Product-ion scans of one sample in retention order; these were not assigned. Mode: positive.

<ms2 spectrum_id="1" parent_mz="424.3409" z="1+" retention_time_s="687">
<Mz>147.153 149.139 157.053 161.157 163.174 165.215 175.116 179.153 181.171 189.128 193.127 207.183 241.179 245.287 255.212 263.301 267.248 269.210 281.264 283.299 295.310 365.335</Mz>
<int>28 16 16 31 20 22 36 31 15 32 15 14 18 100 22 68 12 22 14 22 17 20</int>
</ms2>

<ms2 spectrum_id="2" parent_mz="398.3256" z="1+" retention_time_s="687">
<Mz>135.159 137.144 139.139 149.157 153.161 157.082 163.175 167.156 181.189 195.203 213.129 219.260 227.137 237.281 241.178 255.276 269.265 283.291 297.264 339.345 366.323 380.428</Mz>
<int>4 2 2 6 2 7 5 4 3 2 2 23 5 36 8 16 15 14 6 100 6 13</int>
</ms2>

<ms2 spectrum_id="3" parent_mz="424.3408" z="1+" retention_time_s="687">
<Mz>133.118 144.151 147.132 149.167 157.064 161.157 163.146 165.185 175.151 179.172 189.164 193.194 207.155 245.300 255.260 263.306 269.255 281.300 283.356 295.267 309.325 365.383</Mz>
<int>17 14 26 17 16 30 14 25 32 28 31 16 14 100 17 61 21 16 19 17 14 25</int>
</ms2>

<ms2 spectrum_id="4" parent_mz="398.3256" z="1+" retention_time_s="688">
<Mz>135.148 139.133 144.124 153.170 157.069 163.146 167.135 181.114 213.091 219.231 227.155 237.258 241.167 255.248 269.230 283.301 297.314 339.352 355.129 366.332 380.432 381.380</Mz>
<int>4 2 2 3 5 3 3 3 2 20 4 37 7 17 12 14 4 100 3 8 18 2</int>
</ms2>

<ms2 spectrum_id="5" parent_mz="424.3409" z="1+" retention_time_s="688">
<Mz>133.170 147.115 149.126 151.156 157.008 161.132 165.144 175.141 179.157 189.146 193.150 241.172 245.279 255.183 263.295 267.190 269.238 281.210 283.231 295.267 309.270 365.359</Mz>
<int>16 24 18 12 19 28 21 32 26 26 13 12 100 21 66 12 22 16 20 14 15 46</int>
</ms2>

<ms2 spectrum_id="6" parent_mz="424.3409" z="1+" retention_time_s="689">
<Mz>147.186 149.149 157.082 161.180 163.172 165.148 175.174 179.144 189.151 193.148 227.165 241.207 245.281 255.253 263.304 267.299 269.252 281.268 283.235 295.253 309.292 365.374</Mz>
<int>26 16 15 30 13 21 31 23 30 16 12 12 92 19 79 11 17 18 17 17 14 100</int>
</ms2>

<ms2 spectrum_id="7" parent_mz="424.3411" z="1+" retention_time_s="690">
<Mz>133.143 135.157 144.099 147.169 149.145 157.093 161.142 163.144 165.167 175.163 179.178 189.166 193.152 207.177 245.299 255.207 263.287 269.234 281.263 283.304 295.267 365.379</Mz>
<int>9 6 6 12 9 7 14 9 11 16 13 15 7 8 59 8 53 8 10 11 7 100</int>
</ms2>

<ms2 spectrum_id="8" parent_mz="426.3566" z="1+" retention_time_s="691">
<Mz>135.131 149.098 157.049 163.153 167.128 177.154 181.136 191.241 195.151 209.148 213.155 227.147 241.164 247.281 255.186 265.305 269.227 283.258 297.250 311.277 325.286 367.336</Mz>
<int>7 11 13 10 8 10 9 6 8 7 5 12 18 34 27 60 32 41 33 32 11 100</int>
</ms2>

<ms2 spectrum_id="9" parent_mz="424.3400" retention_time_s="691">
<Mz>144.138 147.156 151.144 157.038 161.148 163.155 165.144 175.137 179.167 189.199 193.119 221.272 245.269 255.230 263.305 269.246 281.332 283.310 295.296 309.266 365.387 406.345</Mz>
<int>4 8 4 4 8 5 6 11 9 10 7 6 35 5 46 7 6 5 5 5 100 7</int>
</ms2>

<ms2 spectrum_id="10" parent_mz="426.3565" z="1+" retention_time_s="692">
<Mz>135.126 144.105 149.169 153.139 157.088 163.170 167.146 177.160 181.172 191.155 209.213 227.169 241.208 247.305 255.230 265.317 269.256 283.265 297.289 311.285 325.372 367.400</Mz>
<int>6 5 8 6 12 8 8 8 9 6 7 10 17 35 27 55 30 36 35 30 10 100</int>
</ms2>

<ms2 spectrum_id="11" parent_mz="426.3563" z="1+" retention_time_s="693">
<Mz>135.161 139.181 149.159 153.173 157.078 163.172 167.183 177.189 181.152 191.153 195.198 209.234 227.208 241.197 255.218 265.332 269.253 283.296 297.315 311.314 325.348 367.390</Mz>
<int>7 5 8 6 12 8 6 9 9 7 8 7 9 15 25 53 29 36 31 27 8 100</int>
</ms2>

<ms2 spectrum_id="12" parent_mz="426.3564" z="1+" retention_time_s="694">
<Mz>139.114 144.124 153.098 157.051 163.143 167.148 177.127 181.155 191.161 195.140 213.135 227.156 241.171 247.271 255.208 265.302 269.211 283.226 297.283 311.279 325.286 367.374</Mz>
<int>5 5 6 13 9 8 8 8 6 9 6 11 15 33 27 56 30 43 35 28 10 100</int>
</ms2>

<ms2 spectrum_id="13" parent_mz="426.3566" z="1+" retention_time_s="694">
<Mz>144.150 149.126 153.150 157.107 167.147 177.200 181.159 191.186 195.144 209.201 213.124 227.195 241.185 247.313 255.223 265.333 269.251 283.264 297.299 311.312 325.334 367.361</Mz>
<int>4 8 5 12 7 8 8 6 7 5 4 10 16 31 25 50 28 36 32 29 9 100</int>
</ms2>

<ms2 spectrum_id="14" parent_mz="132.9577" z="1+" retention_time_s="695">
<Mz>87.037 88.075 88.976 90.030 101.072 103.010 116.143 119.101</Mz>
<int>8 4 100 4 98 1 1 3</int>
</ms2>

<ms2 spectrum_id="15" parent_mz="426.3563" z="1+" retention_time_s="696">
<Mz>135.155 149.163 153.159 157.083 163.153 167.163 177.185 181.157 209.216 227.175 241.197 247.306 255.224 269.253 283.287 297.300 311.306 313.364 325.336 367.388 383.112 399.285</Mz>
<int>7 7 5 9 5 7 9 6 5 9 16 31 22 28 35 29 23 7 10 100 7 6</int>
</ms2>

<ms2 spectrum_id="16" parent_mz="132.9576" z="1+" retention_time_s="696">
<Mz>88.016 88.984 90.021 91.128 101.044 103.017 115.086 116.150 119.016 124.030</Mz>
<int>5 100 5 5 90 2 6 3 1 1</int>
</ms2>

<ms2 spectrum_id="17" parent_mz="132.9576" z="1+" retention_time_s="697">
<Mz>87.022 88.118 88.983 90.062 91.126 101.025 105.095 119.084</Mz>
<int>10 6 100 3 8 100 29 4</int>
</ms2>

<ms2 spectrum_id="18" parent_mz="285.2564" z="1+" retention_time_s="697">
<Mz>121.160 133.168 135.176 147.181 149.193 161.186 163.197 173.184 175.188 177.188 187.188 189.178 191.228 201.188 203.201 215.211 217.272 229.256 239.189 253.277 257.307 267.283</Mz>
<int>14 7 39 21 61 36 30 3 66 12 7 100 3 20 92 34 9 35 4 10 5 5</int>
</ms2>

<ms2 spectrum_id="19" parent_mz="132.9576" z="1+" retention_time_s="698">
<Mz>87.110 88.092 88.973 90.091 101.048 102.117 103.087 105.104 119.052</Mz>
<int>8 4 100 3 94 2 3 30 2</int>
</ms2>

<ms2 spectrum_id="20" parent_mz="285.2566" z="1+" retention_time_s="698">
<Mz>95.133 119.159 121.154 133.158 135.161 137.174 147.161 149.167 161.169 163.196 175.173 177.200 187.135 189.171 201.162 203.198 215.216 217.247 229.263 243.247 253.319 267.183</Mz>
<int>11 5 12 6 38 5 17 60 35 27 60 12 7 100 16 84 31 8 33 7 8 6</int>
</ms2>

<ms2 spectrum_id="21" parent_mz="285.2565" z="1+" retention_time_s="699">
<Mz>95.130 119.112 121.162 123.158 135.152 147.173 149.170 161.177 163.166 173.122 175.158 177.185 187.169 189.184 201.244 203.152 215.202 229.260 243.225 253.269 257.271 267.199</Mz>
<int>11 6 14 11 41 17 58 40 31 5 66 13 8 100 19 92 34 36 8 13 7 10</int>
</ms2>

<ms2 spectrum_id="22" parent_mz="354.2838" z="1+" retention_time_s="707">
<Mz>103.113 119.091 163.114 173.891 175.124 337.363</Mz>
<int>100 2 1 1 85 21</int>
</ms2>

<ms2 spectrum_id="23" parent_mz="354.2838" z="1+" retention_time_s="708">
<Mz>103.122 119.083 163.161 175.122 337.237</Mz>
<int>100 1 2 83 25</int>
</ms2>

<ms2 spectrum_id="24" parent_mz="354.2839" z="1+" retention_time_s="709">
<Mz>103.121 119.106 163.116 175.099 337.209</Mz>
<int>100 1 2 84 25</int>
</ms2>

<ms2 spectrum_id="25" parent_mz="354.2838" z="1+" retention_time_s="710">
<Mz>103.098 119.056 163.143 175.087 337.283</Mz>
<int>100 1 2 89 23</int>
</ms2>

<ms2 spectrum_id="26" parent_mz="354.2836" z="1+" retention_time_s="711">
<Mz>103.051 119.133 163.144 175.083 337.206</Mz>
<int>100 2 1 90 27</int>
</ms2>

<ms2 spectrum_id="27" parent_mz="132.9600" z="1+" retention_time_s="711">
<Mz>86.070 87.011 88.980 90.048 91.050 101.008 105.075 115.146 119.086</Mz>
<int>3 7 74 2 4 100 18 2 3</int>
</ms2>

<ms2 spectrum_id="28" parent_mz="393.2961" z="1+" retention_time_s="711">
<Mz>281.225 282.071 294.369 333.296 335.250 347.186 348.257 349.274 350.248 361.234 364.234 375.329</Mz>
<int>100 1 4 1 2 5 3 2 1 5 1 10</int>
</ms2>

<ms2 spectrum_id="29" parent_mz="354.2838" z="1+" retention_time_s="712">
<Mz>103.094 119.150 163.207 175.119 322.321 337.213</Mz>
<int>100 1 1 85 1 26</int>
</ms2>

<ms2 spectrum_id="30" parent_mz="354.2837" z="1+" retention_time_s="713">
<Mz>103.104 163.148 175.102 267.113 309.241 337.328</Mz>
<int>100 2 85 1 1 23</int>
</ms2>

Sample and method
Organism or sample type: Homo sapiens
Mass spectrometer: LTQ Orbitrap Velos (Thermo Scientific)
Sample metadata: material: maternal plasma
Study: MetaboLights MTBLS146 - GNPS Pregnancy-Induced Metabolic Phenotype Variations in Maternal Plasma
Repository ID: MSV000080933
